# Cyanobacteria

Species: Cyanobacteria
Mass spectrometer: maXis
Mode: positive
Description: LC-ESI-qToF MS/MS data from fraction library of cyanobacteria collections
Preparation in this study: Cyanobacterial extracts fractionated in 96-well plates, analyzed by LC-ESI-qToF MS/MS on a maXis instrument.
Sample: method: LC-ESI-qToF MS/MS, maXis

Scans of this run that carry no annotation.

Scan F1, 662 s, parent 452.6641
mass | 184.208 | 226.952 | 246.244 | 315.045 | 315.171 | 381.301 | 383.174 | 387.143 | 405.837 | 413.262 | 419.245 | 419.763 | 441.065 | 450.711
Height | 67 | 70 | 81 | 73 | 72 | 84 | 75 | 64 | 62 | 70 | 100 | 67 | 67 | 72

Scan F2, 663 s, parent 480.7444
mass | 159.975 | 238.897 | 247.213 | 256.308 | 289.184 | 291.234 | 357.064 | 371.160 | 377.225 | 412.167 | 441.299 | 442.301 | 443.296 | 461.375
Height | 13 | 12 | 9 | 12 | 10 | 10 | 10 | 10 | 11 | 10 | 100 | 38 | 12 | 11

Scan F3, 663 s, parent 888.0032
mass | 226.950 | 243.954 | 266.962 | 315.162 | 323.918 | 430.921 | 438.501 | 439.495 | 455.312 | 456.315 | 583.854 | 815.503 | 823.032 | 885.650
Height | 19 | 13 | 12 | 13 | 11 | 13 | 29 | 16 | 100 | 29 | 13 | 14 | 11 | 13

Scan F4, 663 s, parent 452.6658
mass | 95.045 | 120.932 | 147.993 | 160.920 | 228.223 | 234.995 | 256.262 | 288.137 | 299.103 | 329.167 | 362.836 | 413.194 | 433.281 | 450.208
Height | 44 | 56 | 53 | 46 | 43 | 44 | 100 | 55 | 44 | 59 | 43 | 47 | 58 | 58

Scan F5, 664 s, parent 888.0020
mass | 158.988 | 226.951 | 231.129 | 289.245 | 317.225 | 362.921 | 438.498 | 455.312 | 456.321 | 457.292 | 457.339 | 461.055 | 512.191 | 819.474
Height | 8 | 19 | 9 | 8 | 8 | 9 | 34 | 100 | 23 | 12 | 11 | 12 | 10 | 8

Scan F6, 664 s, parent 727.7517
mass | 158.965 | 226.951 | 252.880 | 296.155 | 309.221 | 320.866 | 402.929 | 422.871 | 472.251 | 685.438 | 686.453 | 725.473 | 725.536 | 725.826
Height | 100 | 82 | 69 | 57 | 67 | 95 | 65 | 58 | 60 | 85 | 70 | 70 | 75 | 62

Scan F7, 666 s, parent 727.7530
mass | 158.964 | 226.953 | 227.120 | 228.959 | 261.076 | 357.177 | 427.018 | 456.840 | 457.321 | 472.992 | 497.782 | 672.620 | 685.419 | 686.442
Height | 49 | 75 | 32 | 32 | 36 | 34 | 32 | 46 | 32 | 32 | 34 | 37 | 100 | 47

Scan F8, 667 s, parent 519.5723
mass | 133.085 | 158.961 | 177.113 | 239.082 | 265.960 | 270.320 | 318.869 | 455.310 | 477.306 | 503.299 | 517.324 | 517.371 | 517.546 | 519.578
Height | 43 | 42 | 42 | 40 | 37 | 57 | 36 | 82 | 60 | 51 | 57 | 100 | 56 | 43

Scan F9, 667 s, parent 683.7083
mass | 129.979 | 243.962 | 265.101 | 293.133 | 311.292 | 311.922 | 441.320 | 474.946 | 480.207 | 497.322 | 613.326 | 655.416 | 681.419 | 681.463
Height | 55 | 62 | 57 | 51 | 65 | 54 | 59 | 60 | 60 | 55 | 60 | 59 | 100 | 74

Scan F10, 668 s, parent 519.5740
mass | 119.091 | 184.895 | 226.951 | 330.856 | 381.295 | 385.901 | 441.301 | 442.294 | 455.309 | 485.284 | 503.302 | 517.197 | 517.364 | 517.428
Height | 33 | 36 | 34 | 33 | 34 | 33 | 43 | 36 | 100 | 47 | 34 | 42 | 93 | 34

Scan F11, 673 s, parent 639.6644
mass | 135.008 | 160.963 | 161.014 | 226.948 | 232.974 | 255.232 | 283.260 | 311.268 | 333.946 | 363.922 | 572.310 | 573.887 | 603.354 | 637.529
Height | 44 | 38 | 41 | 63 | 54 | 40 | 100 | 40 | 41 | 64 | 39 | 42 | 41 | 47

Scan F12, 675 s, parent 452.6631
mass | 200.194 | 226.964 | 257.733 | 315.163 | 317.901 | 329.134 | 336.364 | 382.304 | 385.203 | 385.883 | 395.162 | 414.269 | 450.198 | 450.283
Height | 69 | 81 | 100 | 71 | 71 | 79 | 86 | 74 | 76 | 78 | 69 | 78 | 74 | 83

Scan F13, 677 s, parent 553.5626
mass | 213.073 | 226.953 | 283.335 | 441.218 | 442.216 | 497.279 | 498.281 | 499.289 | 550.344 | 550.623 | 551.219 | 551.355 | 551.627 | 551.822
Height | 8 | 8 | 9 | 18 | 11 | 100 | 18 | 10 | 8 | 16 | 7 | 38 | 13 | 7

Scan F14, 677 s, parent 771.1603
mass | 158.964 | 226.952 | 226.993 | 294.940 | 355.261 | 359.877 | 362.925 | 430.917 | 498.906 | 566.889 | 635.887 | 702.863 | 706.649 | 707.653
Height | 33 | 100 | 12 | 18 | 12 | 23 | 25 | 23 | 36 | 32 | 17 | 13 | 25 | 12

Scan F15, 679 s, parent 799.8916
mass | 139.045 | 158.967 | 226.951 | 282.953 | 362.933 | 441.297 | 455.287 | 464.919 | 498.899 | 505.324 | 528.894 | 551.370 | 592.823 | 797.568
Height | 19 | 36 | 100 | 19 | 20 | 24 | 20 | 20 | 33 | 21 | 21 | 20 | 22 | 27

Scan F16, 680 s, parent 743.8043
mass | 158.966 | 265.958 | 355.229 | 362.923 | 363.950 | 401.927 | 402.931 | 474.949 | 537.912 | 538.921 | 540.905 | 610.795 | 631.386 | 711.120
Height | 54 | 60 | 70 | 100 | 71 | 61 | 61 | 60 | 81 | 71 | 57 | 54 | 100 | 66

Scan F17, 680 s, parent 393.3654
mass | 149.017 | 158.953 | 159.094 | 226.953 | 269.055 | 321.850 | 323.163 | 324.117 | 331.262 | 362.193 | 379.960 | 391.178 | 391.210 | 391.393
Height | 54 | 57 | 52 | 91 | 65 | 54 | 54 | 57 | 59 | 61 | 67 | 58 | 100 | 54

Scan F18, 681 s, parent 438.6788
mass | 149.020 | 167.103 | 214.247 | 216.927 | 217.103 | 233.912 | 236.983 | 265.956 | 283.325 | 307.350 | 327.396 | 338.131 | 367.183 | 371.166
Height | 72 | 97 | 78 | 86 | 72 | 79 | 93 | 78 | 100 | 74 | 93 | 78 | 76 | 78

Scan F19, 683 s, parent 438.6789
mass | 50.961 | 123.113 | 214.253 | 242.280 | 285.072 | 371.161 | 372.176 | 373.199 | 398.680 | 401.287 | 411.309 | 423.196 | 436.217 | 436.370
Height | 59 | 64 | 63 | 100 | 57 | 94 | 61 | 60 | 59 | 57 | 64 | 61 | 63 | 58

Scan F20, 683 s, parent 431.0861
mass | 149.022 | 158.963 | 176.968 | 177.122 | 226.950 | 227.955 | 311.290 | 362.917 | 428.283 | 428.344 | 428.381 | 429.173 | 429.320 | 429.379
Height | 13 | 22 | 8 | 8 | 100 | 9 | 13 | 10 | 13 | 8 | 9 | 8 | 18 | 8

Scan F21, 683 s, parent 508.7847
mass | 171.003 | 199.090 | 234.987 | 254.293 | 371.152 | 374.230 | 437.168 | 438.150 | 441.287 | 442.300 | 442.363 | 469.335 | 470.330 | 507.189
Height | 34 | 33 | 42 | 35 | 50 | 35 | 33 | 38 | 100 | 48 | 38 | 49 | 62 | 43

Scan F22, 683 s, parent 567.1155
mass | 122.093 | 134.159 | 226.951 | 282.313 | 294.932 | 361.099 | 362.927 | 363.931 | 430.913 | 520.584 | 537.728 | 549.525 | 564.381 | 565.335
Height | 19 | 13 | 100 | 24 | 38 | 15 | 66 | 17 | 53 | 14 | 14 | 14 | 19 | 39

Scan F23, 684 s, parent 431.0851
mass | 149.029 | 150.021 | 158.964 | 194.773 | 226.951 | 227.959 | 247.226 | 285.128 | 311.311 | 362.917 | 397.719 | 428.244 | 429.276 | 429.318
Height | 6 | 5 | 19 | 4 | 100 | 7 | 5 | 5 | 5 | 9 | 5 | 6 | 8 | 19

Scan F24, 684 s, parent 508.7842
mass | 175.154 | 232.134 | 243.123 | 254.280 | 256.301 | 283.163 | 340.409 | 369.189 | 435.258 | 441.298 | 442.241 | 444.147 | 469.326 | 471.802
Height | 42 | 40 | 47 | 39 | 88 | 39 | 38 | 39 | 42 | 53 | 38 | 38 | 100 | 44

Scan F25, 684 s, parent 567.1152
mass | 158.963 | 175.096 | 226.951 | 228.956 | 271.337 | 294.936 | 362.923 | 363.920 | 430.914 | 464.094 | 510.577 | 534.313 | 565.329 | 565.365
Height | 55 | 15 | 100 | 14 | 14 | 16 | 51 | 17 | 59 | 15 | 18 | 14 | 30 | 19

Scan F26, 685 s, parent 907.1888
mass | 158.963 | 226.950 | 294.938 | 362.928 | 430.914 | 494.566 | 495.562 | 634.864 | 702.848 | 838.832 | 903.562 | 904.554 | 904.589 | 905.604
Height | 17 | 100 | 12 | 16 | 12 | 58 | 13 | 25 | 17 | 14 | 18 | 20 | 19 | 16

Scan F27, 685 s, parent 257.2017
mass | 46.037 | 112.122 | 177.124 | 189.942 | 195.007 | 225.134 | 242.057 | 255.122 | 255.192
Height | 34 | 55 | 52 | 35 | 43 | 43 | 65 | 47 | 100

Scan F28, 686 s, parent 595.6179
mass | 158.966 | 173.078 | 184.889 | 213.072 | 265.966 | 275.086 | 414.312 | 430.916 | 456.420 | 473.101 | 526.275 | 528.929 | 540.880 | 593.634
Height | 53 | 52 | 73 | 55 | 53 | 52 | 63 | 56 | 52 | 56 | 100 | 59 | 55 | 69

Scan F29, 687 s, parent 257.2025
mass | 91.071 | 121.104 | 123.080 | 133.087 | 166.070 | 173.084 | 188.022 | 189.074 | 213.140 | 224.130 | 255.145 | 255.184 | 255.231
Height | 68 | 93 | 100 | 65 | 89 | 84 | 72 | 75 | 95 | 72 | 67 | 79 | 74

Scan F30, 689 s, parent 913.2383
mass | 158.968 | 226.951 | 281.949 | 313.316 | 335.152 | 362.927 | 371.172 | 403.963 | 469.328 | 494.565 | 495.573 | 496.570 | 522.612 | 911.214
Height | 9 | 30 | 9 | 9 | 10 | 15 | 12 | 9 | 17 | 100 | 23 | 14 | 12 | 13
